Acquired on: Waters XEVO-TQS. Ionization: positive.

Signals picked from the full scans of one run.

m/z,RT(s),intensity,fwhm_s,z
240.330,482,7.4e7,13,-
240.394,482,4.0e7,19,-
240.458,482,2.3e7,19,-
149.868,488,2.2e7,101,-
149.932,491,2.5e7,92,-
150.253,491,2.2e7,108,-
150.060,504,2.2e7,104,-
149.996,504,2.2e7,98,-
175.157,507,4.1e7,13,-
174.965,507,3.8e7,13,-
174.901,507,3.5e7,13,-
175.029,507,3.5e7,16,-
175.285,507,3.4e7,13,-
174.837,507,3.4e7,16,-
175.093,507,3.4e7,13,-
174.773,507,3.3e7,16,-
175.413,507,2.9e7,13,-
174.709,507,2.7e7,19,-
150.125,507,2.4e7,98,-
175.221,510,3.3e7,16,-
175.349,510,3.0e7,16,-
683.938,558,1.3e8,25,-
683.874,558,1.3e8,158,-
684.066,558,1.3e8,25,-
684.002,558,1.3e8,161,-
683.810,558,1.3e8,25,-
683.746,558,1.2e8,155,-
684.130,558,1.2e8,28,-
684.195,558,1.2e8,32,-
683.618,558,1.1e8,25,-
683.682,558,1.1e8,25,-
683.554,558,1.1e8,25,-
684.258,558,1.0e8,158,-
684.322,558,1.0e8,25,-
684.387,558,1.0e8,25,-
684.899,558,9.5e7,25,-
683.490,558,9.4e7,22,-
684.450,558,9.3e7,25,-
684.706,558,9.2e7,25,-
684.579,558,9.1e7,25,-
684.835,558,8.9e7,155,-
684.771,558,8.9e7,139,-
684.963,558,8.9e7,152,-
685.027,558,8.6e7,25,-
685.091,558,8.6e7,25,-
684.643,558,8.6e7,152,-
684.514,558,8.5e7,161,-
685.155,558,8.2e7,25,-
685.219,558,7.8e7,25,-
685.731,558,7.7e7,25,-
685.987,558,7.5e7,155,-
685.923,558,7.4e7,22,-
685.795,558,7.3e7,25,-
685.667,558,7.3e7,142,-
685.283,558,7.3e7,22,-
685.475,558,7.2e7,25,-
686.051,558,7.2e7,25,-
685.411,558,7.1e7,28,-
685.859,558,7.1e7,25,-
685.539,558,7.1e7,22,-
685.347,558,6.9e7,22,-
683.426,558,6.8e7,22,-
685.603,558,6.7e7,25,-
686.115,558,6.7e7,149,-
686.179,558,6.4e7,25,-
686.243,558,5.6e7,25,-
686.307,558,5.1e7,158,-
683.362,558,4.5e7,22,-
686.435,558,4.4e7,136,-
686.371,558,4.4e7,28,-
686.499,558,4.0e7,25,-
686.819,558,3.7e7,22,-
687.011,558,3.6e7,25,-
686.691,558,3.6e7,22,-
686.563,558,3.6e7,22,-
686.755,558,3.5e7,25,-
686.947,558,3.4e7,25,-
686.883,558,3.4e7,22,-
687.139,558,3.3e7,22,-
686.627,558,3.2e7,158,-
687.203,558,2.9e7,25,-
687.267,558,2.8e7,28,-
687.331,558,2.6e7,28,-
687.395,558,2.2e7,63,-
761.771,561,3.5e7,19,-
762.283,561,2.6e7,19,-
798.703,561,2.5e7,22,-
799.023,561,2.5e7,22,-
799.471,561,2.2e7,13,-
799.919,561,2.2e7,13,-
757.611,564,1.3e8,25,-
759.083,564,1.3e8,19,-
759.019,564,1.3e8,19,-
758.443,564,1.3e8,19,-
758.379,564,1.3e8,19,-
758.315,564,1.3e8,22,-
758.251,564,1.3e8,22,-
758.187,564,1.3e8,25,-
758.123,564,1.3e8,25,-
758.059,564,1.3e8,25,-
757.995,564,1.3e8,25,-
757.931,564,1.3e8,25,-
757.867,564,1.3e8,25,-
757.803,564,1.3e8,25,-
757.483,564,1.3e8,19,-
757.547,564,1.3e8,25,-
757.739,564,1.3e8,25,-
757.675,564,1.3e8,25,-
758.635,564,1.3e8,19,-
758.955,564,1.3e8,19,-
758.891,564,1.3e8,22,-
758.827,564,1.3e8,19,-
758.763,564,1.3e8,22,-
758.699,564,1.3e8,19,-
758.507,564,1.3e8,22,-
759.147,564,1.3e8,19,-
758.571,564,1.3e8,19,-
759.851,564,1.3e8,19,-
759.211,564,1.3e8,19,-
760.107,564,1.3e8,19,-
759.467,564,1.3e8,19,-
759.915,564,1.3e8,19,-
760.043,564,1.3e8,19,-
759.659,564,1.3e8,19,-
759.787,564,1.3e8,19,-
759.275,564,1.3e8,19,-
759.403,564,1.3e8,19,-
759.723,564,1.3e8,19,-
759.339,564,1.3e8,19,-
759.531,564,1.3e8,19,-
759.979,564,1.3e8,19,-
759.595,564,1.2e8,19,-
760.171,564,1.2e8,19,-
757.419,564,1.2e8,19,-
760.235,564,1.1e8,19,-
760.299,564,1.1e8,19,-
760.363,564,8.8e7,19,-
760.427,564,8.5e7,19,-
760.491,564,8.1e7,19,-
757.355,564,8.0e7,19,-
760.811,564,7.7e7,19,-
760.875,564,7.5e7,19,-
760.555,564,7.4e7,19,-
760.683,564,7.3e7,19,-
760.939,564,7.0e7,19,-
761.003,564,6.8e7,19,-
760.619,564,6.6e7,19,-
760.747,564,6.6e7,19,-
761.067,564,6.6e7,19,-
761.131,564,6.1e7,19,-
761.195,564,5.9e7,19,-
761.259,564,5.1e7,19,-
761.323,564,4.9e7,19,-
761.387,564,4.8e7,19,-
757.291,564,4.8e7,16,-
761.451,564,4.1e7,19,-
761.515,564,3.9e7,19,-
761.707,564,3.8e7,19,-
761.579,564,3.7e7,19,-
761.835,564,3.7e7,19,-
761.963,564,3.5e7,19,-
762.027,564,3.4e7,19,-
762.155,564,3.3e7,19,-
761.643,564,3.2e7,19,-
762.091,564,3.1e7,19,-
761.899,564,3.0e7,22,-
762.219,564,2.9e7,19,-
798.959,564,2.7e7,19,-
799.151,564,2.5e7,16,-
798.831,564,2.5e7,16,-
799.279,564,2.5e7,16,-
798.767,564,2.4e7,16,-
799.087,564,2.4e7,25,-
798.575,564,2.3e7,19,-
798.895,564,2.3e7,16,-
799.215,564,2.2e7,16,-
831.922,571,1.3e8,19,-
832.050,571,1.3e8,19,-
831.794,571,1.3e8,19,-
831.986,571,1.3e8,19,-
831.858,571,1.3e8,19,-
831.730,571,1.3e8,19,-
831.666,571,1.3e8,19,-
831.602,571,1.2e8,19,-
832.370,571,1.2e8,19,-
832.114,571,1.2e8,22,-
832.178,571,1.2e8,22,-
832.306,571,1.2e8,19,-
832.882,571,1.1e8,22,-
832.498,571,1.1e8,19,-
832.242,571,1.1e8,19,-
832.818,571,1.1e8,22,-
832.754,571,1.1e8,22,-
832.562,571,1.1e8,19,-
831.538,571,1.1e8,19,-
832.434,571,1.1e8,19,-
832.690,571,1.1e8,22,-
832.946,571,1.1e8,22,-
833.010,571,1.1e8,19,-
833.458,571,1.0e8,19,-
